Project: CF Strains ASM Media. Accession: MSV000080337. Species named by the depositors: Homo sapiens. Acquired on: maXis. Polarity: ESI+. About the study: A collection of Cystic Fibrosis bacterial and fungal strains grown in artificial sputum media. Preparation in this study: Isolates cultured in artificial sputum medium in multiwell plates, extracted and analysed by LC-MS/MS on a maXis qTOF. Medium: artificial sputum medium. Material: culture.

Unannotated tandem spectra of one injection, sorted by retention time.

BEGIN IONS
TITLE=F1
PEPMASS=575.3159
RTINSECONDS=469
379.1669 100
380.1758 26
104.9941 15
575.3203 15
247.1157 13
233.1164 12
249.1511 12
163.7994 10
301.1465 10
97.0672 9
300.1584 9
318.1743 9
135.1153 9
229.1133 8
276.1815 8
381.1749 8
481.3379 8
485.0987 8
END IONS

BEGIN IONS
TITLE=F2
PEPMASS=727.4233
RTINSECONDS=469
727.4234 100
435.3020 36
379.1754 28
581.3714 28
184.0755 25
95.1031 15
379.2451 15
725.4039 15
183.1801 14
582.3724 14
265.1725 14
349.3131 14
408.9628 13
396.2872 13
158.9136 12
188.0249 12
315.1429 12
359.2165 12
END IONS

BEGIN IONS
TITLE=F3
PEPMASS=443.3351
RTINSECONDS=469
443.3376 100
181.1224 22
279.0796 14
118.0885 14
126.0520 14
340.3379 14
284.2760 13
149.0943 13
189.0484 13
203.0574 12
368.3269 12
419.0134 12
282.2800 11
283.2685 11
165.9204 11
263.2287 11
253.2183 10
318.8910 10
END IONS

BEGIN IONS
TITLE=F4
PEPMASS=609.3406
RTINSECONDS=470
609.3406 100
379.1642 17
184.0730 12
114.0962 10
565.0078 10
311.1432 8
149.0578 8
246.9406 8
204.0613 8
491.3544 8
337.1894 7
219.0237 7
211.0863 7
309.3260 7
283.1455 6
606.1682 6
115.9617 6
291.2064 6
END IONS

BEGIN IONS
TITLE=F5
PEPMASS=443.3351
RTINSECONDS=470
443.3326 100
253.1829 25
341.3279 20
340.3277 19
440.3933 13
102.0913 13
181.1260 13
218.9443 12
441.4111 12
399.2286 11
196.1544 11
241.9710 11
284.2626 11
196.0988 10
217.1948 10
270.2768 10
429.0662 10
301.1406 9
END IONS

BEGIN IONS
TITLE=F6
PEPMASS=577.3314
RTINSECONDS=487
379.1695 100
407.2023 60
380.1766 24
408.2072 17
577.3369 16
233.1145 15
104.9930 15
379.7332 10
197.0550 9
233.1752 9
215.1171 8
215.9780 8
149.0249 8
452.9847 8
243.1292 7
381.1967 7
119.9906 7
247.1596 7
END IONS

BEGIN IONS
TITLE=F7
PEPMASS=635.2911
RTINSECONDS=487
379.1725 100
577.3344 39
578.3372 21
407.2003 21
104.9939 18
559.4232 17
86.8964 16
210.9364 16
306.0696 15
128.9645 15
231.1036 14
154.0796 14
409.2364 14
633.5154 13
393.2029 13
258.0940 13
514.0165 13
307.1208 12
END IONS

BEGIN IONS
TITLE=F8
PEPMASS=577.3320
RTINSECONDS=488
379.1696 100
407.2014 73
380.1767 49
233.1085 21
577.3351 19
104.9931 16
215.1039 16
408.2019 15
243.1306 14
261.1465 13
264.2649 12
409.2029 11
381.1768 11
423.1208 11
149.1307 11
455.3567 10
96.0885 10
167.0849 10
END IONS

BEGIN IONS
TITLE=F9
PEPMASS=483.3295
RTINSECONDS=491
483.3295 100
295.1973 40
228.1729 24
253.1586 19
281.0528 19
184.0735 18
214.0167 18
239.1598 17
121.0644 17
194.0918 16
201.0910 16
268.0012 16
465.2432 16
395.1451 16
224.8759 15
429.9364 15
163.1161 15
359.0438 14
END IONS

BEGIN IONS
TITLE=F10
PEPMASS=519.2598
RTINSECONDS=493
519.2633 100
329.1962 15
342.9595 14
307.0718 14
353.0905 14
358.2113 13
260.1674 13
186.9063 12
343.3093 12
477.2601 12
107.0879 11
252.1471 11
193.0875 11
363.1636 11
201.1358 11
260.0840 11
447.3329 11
403.3223 10
END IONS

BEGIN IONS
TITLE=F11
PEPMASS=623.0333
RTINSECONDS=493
623.0356 100
540.0079 88
393.9715 45
455.9899 40
477.9852 30
264.2702 28
496.0011 26
125.9930 24
95.0857 22
217.0455 22
164.9259 22
84.0843 21
331.2263 20
426.9157 20
619.4349 20
299.9415 20
224.9620 19
413.9765 19
END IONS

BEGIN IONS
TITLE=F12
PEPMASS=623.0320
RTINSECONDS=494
539.9983 100
623.0342 50
541.0095 43
558.0179 43
475.9917 29
413.9747 26
477.9855 24
352.9447 23
272.1035 22
265.2838 22
189.0757 21
374.9602 20
204.9853 20
293.2147 20
359.3822 19
393.9780 19
233.7612 18
124.1168 18
END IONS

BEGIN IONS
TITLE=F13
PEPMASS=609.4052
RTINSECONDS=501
609.4011 100
353.2666 23
184.0730 13
104.1096 9
515.2515 9
606.3541 9
425.3971 8
211.0834 8
264.1614 8
205.1902 8
278.2167 8
285.1660 8
185.0733 7
413.2711 7
301.1440 7
258.1064 7
534.3815 7
355.2750 7
END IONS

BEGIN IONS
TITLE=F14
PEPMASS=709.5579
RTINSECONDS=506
353.2660 100
379.2819 83
354.2696 29
380.2829 22
199.1670 8
381.2893 7
355.2714 5
332.3017 4
353.1428 4
363.2743 3
378.3253 3
229.0411 3
303.1414 3
END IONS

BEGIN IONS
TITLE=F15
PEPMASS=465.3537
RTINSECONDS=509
465.3501 100
368.3541 47
311.2942 43
136.0664 21
239.1467 17
211.0860 16
133.0940 15
139.0764 14
184.0768 14
216.8812 14
412.3821 14
81.0713 14
328.3175 13
102.0892 12
213.0835 12
325.8680 12
354.2637 12
404.0085 12
END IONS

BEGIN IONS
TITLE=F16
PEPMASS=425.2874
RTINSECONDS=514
425.2867 100
309.2774 9
189.0185 7
326.3057 7
316.2768 7
137.1235 7
159.0230 6
265.2419 6
124.1213 6
143.0287 6
205.2075 6
93.0692 5
95.0877 5
111.0530 5
328.3098 5
184.0735 5
153.0893 5
361.3145 4
END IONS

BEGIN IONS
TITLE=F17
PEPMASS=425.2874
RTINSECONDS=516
425.2885 100
140.0512 15
120.0819 13
135.9716 13
262.7902 13
159.0222 13
271.9757 12
107.0879 12
93.0728 12
324.3201 11
423.2476 11
280.3093 10
141.0929 10
128.1171 9
187.1455 8
313.2894 8
191.1808 8
423.2863 8
END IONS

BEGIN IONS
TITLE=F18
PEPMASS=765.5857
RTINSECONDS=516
409.2910 100
184.0742 36
410.2942 20
411.3011 5
389.6513 5
379.2910 5
341.3012 5
205.0508 4
524.3293 4
185.0820 4
762.6111 4
184.1769 4
212.1505 4
449.3083 4
580.5502 4
213.1448 4
221.1500 4
173.9136 3
END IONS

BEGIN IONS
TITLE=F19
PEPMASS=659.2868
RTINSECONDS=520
659.2880 100
495.2671 13
551.3250 10
531.3851 8
657.1837 7
560.0574 7
657.3739 7
379.2913 7
216.1034 6
242.0669 6
471.1391 6
137.0655 6
616.1834 6
492.3507 6
526.1776 6
641.3741 6
616.2920 6
317.0582 5
END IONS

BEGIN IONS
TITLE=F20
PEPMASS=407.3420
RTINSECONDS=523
407.3425 100
184.0754 39
264.2667 29
405.2963 24
260.8828 17
368.3841 15
162.0563 13
133.0850 13
402.1973 13
190.0829 12
262.2459 12
133.0415 11
279.1559 11
327.2299 11
240.1779 11
256.1367 10
281.0623 10
202.0248 10
END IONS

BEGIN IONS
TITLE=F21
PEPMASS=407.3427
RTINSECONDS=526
407.3424 100
184.0747 29
264.2733 18
182.0823 18
198.1669 9
321.2380 9
125.0066 8
253.1138 8
265.2692 8
112.9990 7
262.2427 7
282.8379 7
405.1725 7
195.0969 7
337.1859 7
86.0995 7
311.3186 6
261.1879 6
END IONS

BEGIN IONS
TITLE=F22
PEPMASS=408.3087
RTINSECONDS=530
184.0732 100
264.2687 85
250.1783 49
250.2096 45
182.0848 43
150.0887 36
265.2775 35
172.9869 35
94.0284 33
184.9879 32
264.2198 32
167.0978 30
186.0149 30
233.0416 30
275.1485 29
204.1523 29
351.1658 29
192.1358 28
END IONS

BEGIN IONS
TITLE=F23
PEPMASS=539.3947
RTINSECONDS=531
397.3667 100
398.3713 20
284.2953 15
282.2787 14
537.3954 12
98.9869 12
333.1792 10
109.1071 10
112.1197 10
277.2099 9
194.1081 9
175.0164 8
181.1679 8
198.0607 8
522.5187 8
298.9474 8
487.7395 8
256.2609 8
END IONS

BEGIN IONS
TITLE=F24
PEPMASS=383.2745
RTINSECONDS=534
172.0767 100
324.3254 72
228.1366 70
159.0685 54
160.0760 53
153.1262 51
122.0922 50
202.1097 50
367.2292 50
130.0640 47
214.0019 47
322.1867 46
383.2755 46
128.1081 44
219.9015 43
312.2336 43
229.0803 42
123.1135 41
END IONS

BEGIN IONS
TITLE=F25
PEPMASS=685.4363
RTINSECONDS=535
685.4343 100
553.3374 12
609.4036 11
184.0991 8
496.2704 8
393.1440 7
425.3241 7
87.0410 7
177.1100 7
301.2101 7
379.3074 6
645.3685 6
426.2306 6
353.2655 6
682.4631 6
334.0945 6
413.3001 6
649.9417 6
END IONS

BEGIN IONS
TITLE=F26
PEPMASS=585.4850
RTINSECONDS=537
585.4849 100
79.0546 18
173.1362 14
291.2579 14
583.3705 14
567.3503 13
411.3669 12
421.2575 12
111.1160 12
171.1176 12
368.2550 12
478.9168 11
214.1563 11
122.1077 11
227.1651 11
299.1575 10
569.5418 10
556.4047 10
END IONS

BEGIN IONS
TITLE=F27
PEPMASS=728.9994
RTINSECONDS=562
591.5338 100
685.4361 65
184.0729 51
686.4398 40
729.0045 28
186.1259 24
233.1803 16
592.5295 16
200.1253 16
210.1145 15
99.0831 15
687.4402 15
389.2492 14
274.1962 14
314.2053 14
289.1933 13
115.0759 13
244.1603 13
END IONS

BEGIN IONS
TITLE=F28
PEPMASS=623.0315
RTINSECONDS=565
264.2698 100
623.0316 77
620.3702 62
111.1242 54
541.0065 46
393.9806 44
252.2743 39
288.9416 39
540.0074 39
413.9819 36
213.1071 35
391.3286 33
266.2852 30
497.2768 30
81.0750 29
287.1232 29
479.9955 29
243.2933 29
END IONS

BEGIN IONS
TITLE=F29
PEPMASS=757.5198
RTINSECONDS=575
184.0750 100
233.1733 14
215.1412 14
175.1346 11
712.4852 10
757.5140 10
423.3137 10
117.0959 9
157.1050 9
618.5109 9
229.1588 9
459.2598 9
184.0439 9
332.2296 9
350.2653 9
313.2090 8
174.9982 8
179.1271 8
END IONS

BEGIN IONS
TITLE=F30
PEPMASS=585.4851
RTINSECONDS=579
585.4851 100
303.2296 20
260.1612 13
264.2695 12
156.0922 9
279.1960 9
515.4147 9
84.0881 8
300.1380 8
313.2897 8
462.3959 8
117.0991 7
305.2425 7
471.4202 7
149.1381 7
179.1084 7
306.2958 7
350.0903 7
END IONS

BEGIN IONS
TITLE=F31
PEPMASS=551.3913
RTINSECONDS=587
551.3896 100
363.2482 75
381.2598 54
264.2675 44
413.2700 38
211.1282 29
282.2741 25
355.2601 22
382.2652 22
411.1766 21
97.0613 19
252.1217 18
331.1140 18
152.1192 17
221.1335 17
370.1373 16
120.0819 15
181.0876 15
END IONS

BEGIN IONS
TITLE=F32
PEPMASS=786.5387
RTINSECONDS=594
184.0735 100
117.0899 57
244.1713 37
186.1275 31
784.5732 25
233.1812 24
175.1320 17
663.4724 16
101.0955 15
451.0104 14
215.1438 13
351.2585 13
107.8647 12
621.0058 12
399.0815 12
260.1710 12
360.2454 12
87.0464 12
END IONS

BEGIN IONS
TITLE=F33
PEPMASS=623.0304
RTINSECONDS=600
264.2649 100
623.0326 77
620.4316 26
540.0134 23
420.8877 23
619.4556 22
620.3748 22
252.2642 19
288.1991 19
475.1004 18
168.0835 18
179.0687 18
401.2814 17
558.0186 17
605.6174 17
157.1172 17
393.9642 17
159.1419 17
END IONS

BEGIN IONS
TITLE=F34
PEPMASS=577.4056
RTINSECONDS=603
577.4069 100
407.2767 86
575.4087 25
379.2495 24
381.2648 19
389.2635 18
296.3438 17
535.3346 17
211.1390 16
133.1008 15
310.6836 15
113.0961 15
289.1979 15
575.2974 15
212.1414 14
270.1948 14
436.3117 13
417.3703 13
END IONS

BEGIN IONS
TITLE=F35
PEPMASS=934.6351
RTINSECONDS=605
637.2992 100
527.3019 88
693.3647 77
471.2393 53
750.4286 51
415.1734 44
581.2429 42
694.3618 33
749.4216 30
731.4095 29
528.2996 27
583.3653 25
751.4411 23
620.3009 23
582.2322 21
695.3710 21
934.6376 20
732.4532 20
END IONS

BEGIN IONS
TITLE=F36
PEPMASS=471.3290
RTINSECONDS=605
469.3868 100
471.3345 53
289.2015 13
303.0718 11
315.8380 11
166.0892 11
469.3240 11
181.0901 11
303.8232 10
142.1241 10
297.2790 10
362.0813 9
322.1754 9
451.3270 8
382.3089 8
268.3031 8
363.8006 8
468.5535 8
END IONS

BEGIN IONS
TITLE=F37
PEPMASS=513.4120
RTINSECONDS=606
513.4114 100
283.2594 12
137.1306 7
282.2664 7
379.8450 7
381.8972 7
155.1051 7
347.1368 7
373.1366 7
185.0924 6
349.1902 6
421.3356 6
284.1665 6
319.2529 6
465.2206 6
345.1646 5
401.2209 5
363.7894 5
END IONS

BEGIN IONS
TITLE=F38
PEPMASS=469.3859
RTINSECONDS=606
469.3875 100
164.0513 6
397.8951 5
350.1492 5
255.7454 5
247.0093 5
409.3404 5
417.9435 4
309.1652 4
467.3368 4
173.1384 4
429.3585 4
366.3759 4
354.3202 4
452.3497 4
263.0802 4
174.0550 4
422.2991 4
END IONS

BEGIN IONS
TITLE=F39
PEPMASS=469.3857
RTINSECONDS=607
469.3859 100
79.0545 9
226.2250 7
368.3538 7
173.0340 7
270.2436 7
322.3722 7
369.3120 6
213.0027 6
466.3667 6
172.1122 6
323.2329 6
365.3574 6
95.0857 6
283.2595 6
166.0844 5
320.2913 5
367.2329 5
END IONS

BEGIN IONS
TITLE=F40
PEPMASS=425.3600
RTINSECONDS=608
425.3592 100
107.0940 13
101.0595 12
79.0562 11
195.1285 11
295.2434 11
283.1622 11
226.8741 10
409.1153 10
47.0542 10
337.2770 10
173.0887 9
402.7633 9
142.9334 8
253.1232 8
335.2794 8
333.0918 8
212.0983 7
END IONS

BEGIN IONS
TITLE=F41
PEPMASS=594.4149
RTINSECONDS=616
594.4194 100
310.3061 89
211.0867 61
327.3339 42
272.0777 36
198.8618 31
339.3456 28
422.3040 27
311.2665 26
184.8901 24
315.1151 24
212.0827 24
310.3623 23
262.1305 22
311.3272 22
407.3770 22
322.3511 22
350.3658 22
END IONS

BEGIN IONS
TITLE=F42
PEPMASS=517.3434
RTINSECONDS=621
363.1724 100
307.1101 72
251.0472 41
364.1719 25
307.1386 21
515.3515 20
515.5356 15
309.1095 14
308.1106 12
365.1755 10
252.0466 9
139.1140 8
419.2357 8
363.2242 7
91.0529 7
121.1035 7
479.3073 7
147.1153 7
END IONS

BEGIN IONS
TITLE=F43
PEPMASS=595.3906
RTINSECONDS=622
595.3920 100
211.0860 73
212.0954 32
310.3113 31
592.5403 27
311.3088 23
234.1168 19
341.3560 19
162.1296 17
264.1221 16
149.0869 16
309.3258 16
281.0687 15
120.0775 14
191.1806 14
568.5475 14
299.0571 13
318.1492 12
END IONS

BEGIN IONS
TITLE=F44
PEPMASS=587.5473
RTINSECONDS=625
587.5491 100
359.1257 9
584.6129 9
247.0780 8
425.9957 8
573.6350 8
542.3698 8
81.0678 7
185.8910 7
425.3641 7
208.1047 7
559.4175 7
115.0814 7
258.2437 7
585.4116 7
331.1572 7
120.9657 7
303.2241 6
END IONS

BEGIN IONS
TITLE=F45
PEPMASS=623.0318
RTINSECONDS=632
264.2700 100
623.0394 91
540.0023 77
558.0119 62
340.3593 51
475.9843 45
477.9882 42
479.0229 42
268.2644 41
619.3632 40
242.8626 38
284.2875 36
291.9364 35
310.9891 34
317.2461 34
282.2901 34
330.9478 34
619.4491 34
END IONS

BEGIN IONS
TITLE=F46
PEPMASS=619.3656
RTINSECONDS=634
619.3663 100
252.2704 51
540.0110 49
617.5152 48
264.2648 45
617.4555 45
559.5112 40
614.4436 39
600.8364 38
278.1938 37
325.2124 37
460.4232 36
183.0671 35
336.9928 34
504.9934 34
600.4954 33
165.1303 33
350.9872 33
END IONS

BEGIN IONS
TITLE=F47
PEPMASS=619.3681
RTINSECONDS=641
619.3669 100
540.0040 35
559.5287 29
560.5384 29
126.1044 28
185.1508 27
561.5194 25
416.9768 24
282.2775 24
350.3522 23
309.3329 22
575.3837 22
531.4673 22
456.0098 22
393.9689 21
264.2725 21
509.2406 21
175.1319 20
END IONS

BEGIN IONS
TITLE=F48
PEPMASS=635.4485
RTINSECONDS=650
264.2673 100
635.4461 47
282.2761 22
265.2661 21
252.2666 18
58.0787 16
83.0521 15
475.4373 14
409.1728 14
596.9871 13
250.2519 13
524.3333 13
608.1171 12
521.1745 12
247.2279 12
151.1167 11
531.4626 10
411.0472 10
END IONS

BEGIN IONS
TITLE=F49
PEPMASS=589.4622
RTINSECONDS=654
587.5490 100
310.3075 24
587.6395 21
274.2755 18
124.0925 17
124.0483 16
308.2941 14
87.0410 14
313.1861 14
308.2680 13
310.3762 13
450.2643 12
107.0839 12
460.2995 11
554.8907 11
261.1528 11
420.2760 11
442.3692 11
END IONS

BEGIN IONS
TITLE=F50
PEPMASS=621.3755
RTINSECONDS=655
313.1787 100
553.3930 56
619.3642 39
264.2726 29
619.4488 26
618.5865 19
573.4114 19
619.5996 16
382.0060 15
241.3066 14
311.3055 14
540.0085 14
339.3427 13
252.2722 13
314.1811 13
306.9406 13
312.1713 13
391.9617 13
END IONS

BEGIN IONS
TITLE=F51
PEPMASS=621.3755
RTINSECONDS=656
619.3622 100
313.1797 80
540.0014 49
553.3860 44
264.2677 40
315.1745 35
619.4402 35
554.3961 27
393.9687 23
197.1553 21
618.5833 20
477.9902 19
621.3723 18
189.0593 17
189.1167 17
361.1404 17
428.4201 16
618.6730 16
END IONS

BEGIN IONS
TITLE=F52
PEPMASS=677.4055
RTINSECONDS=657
677.4078 100
675.5146 25
567.3256 24
313.1854 20
95.0992 17
132.0391 16
527.1871 16
80.9480 16
644.5548 15
664.4692 14
564.4317 14
529.3572 13
661.4026 13
553.3922 13
571.5474 13
573.3594 13
605.4100 13
206.8994 12
END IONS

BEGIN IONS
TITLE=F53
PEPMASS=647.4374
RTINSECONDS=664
264.2695 100
647.4392 58
282.2783 47
537.3401 29
80.9499 26
588.5378 22
185.0876 19
263.2034 18
589.4332 18
406.2426 17
554.2314 17
213.0772 16
590.4572 16
227.1772 15
253.0828 15
371.2251 15
389.2285 15
294.1317 15
END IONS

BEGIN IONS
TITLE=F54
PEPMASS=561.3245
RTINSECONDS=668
559.5168 100
561.3276 85
559.3776 68
515.3124 33
310.3107 25
282.2787 22
516.3158 22
125.0265 20
299.3121 19
83.0305 19
264.2663 19
451.2982 18
309.1201 15
326.3210 15
269.2455 14
327.3416 14
347.7102 14
260.2445 14
END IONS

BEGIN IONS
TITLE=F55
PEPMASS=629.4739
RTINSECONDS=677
629.4745 100
317.2115 18
373.2338 16
224.1131 8
627.4656 8
313.2797 8
374.2420 8
299.0608 8
147.1179 8
429.2477 7
494.3776 7
590.4780 7
407.2681 7
588.9912 7
133.0850 7
336.1246 7
340.2847 7
218.1451 7
END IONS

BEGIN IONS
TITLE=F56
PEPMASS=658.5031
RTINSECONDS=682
658.4999 100
655.4843 33
656.4875 24
435.2529 23
544.3606 22
547.3694 19
546.3810 18
207.0626 15
588.5334 14
124.1169 13
319.2143 13
159.1193 13
319.1540 13
305.2460 13
370.2295 12
120.0799 12
241.0477 12
141.1261 12
END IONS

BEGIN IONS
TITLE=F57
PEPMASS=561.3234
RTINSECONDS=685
561.3220 100
559.3789 51
559.5148 48
310.3112 23
282.2815 21
206.9478 13
242.2864 13
226.1111 12
457.2694 12
304.1940 12
440.9396 11
248.9845 11
251.9826 11
221.1912 10
559.6008 10
558.4644 10
268.3031 9
309.3293 9
END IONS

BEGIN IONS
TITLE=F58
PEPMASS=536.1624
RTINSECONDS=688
282.2798 100
149.0458 32
299.0636 26
280.2646 24
533.3298 20
299.3029 19
281.0510 18
433.0489 17
188.1040 17
300.0640 17
223.0608 16
95.0914 16
262.2589 16
225.0424 15
490.3107 15
406.3177 15
534.4230 15
214.0715 15
END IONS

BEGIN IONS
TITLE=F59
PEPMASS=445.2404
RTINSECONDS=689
445.2395 100
399.2383 22
443.3055 18
341.1907 17
156.8208 16
286.1207 15
175.0350 13
283.1684 13
428.1493 13
167.0697 13
161.1392 12
203.0747 12
399.1300 12
130.0754 11
223.0968 11
293.0892 11
162.0388 11
443.3408 11
END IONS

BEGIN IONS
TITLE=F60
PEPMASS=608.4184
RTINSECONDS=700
608.4196 100
280.2464 16
282.2700 15
250.1813 12
331.0816 11
604.4177 11
172.9764 11
276.1121 11
309.0291 11
606.5014 11
212.0927 11
314.2719 11
264.1713 11
605.5325 10
115.1114 10
393.2224 10
492.4349 9
605.5912 9
END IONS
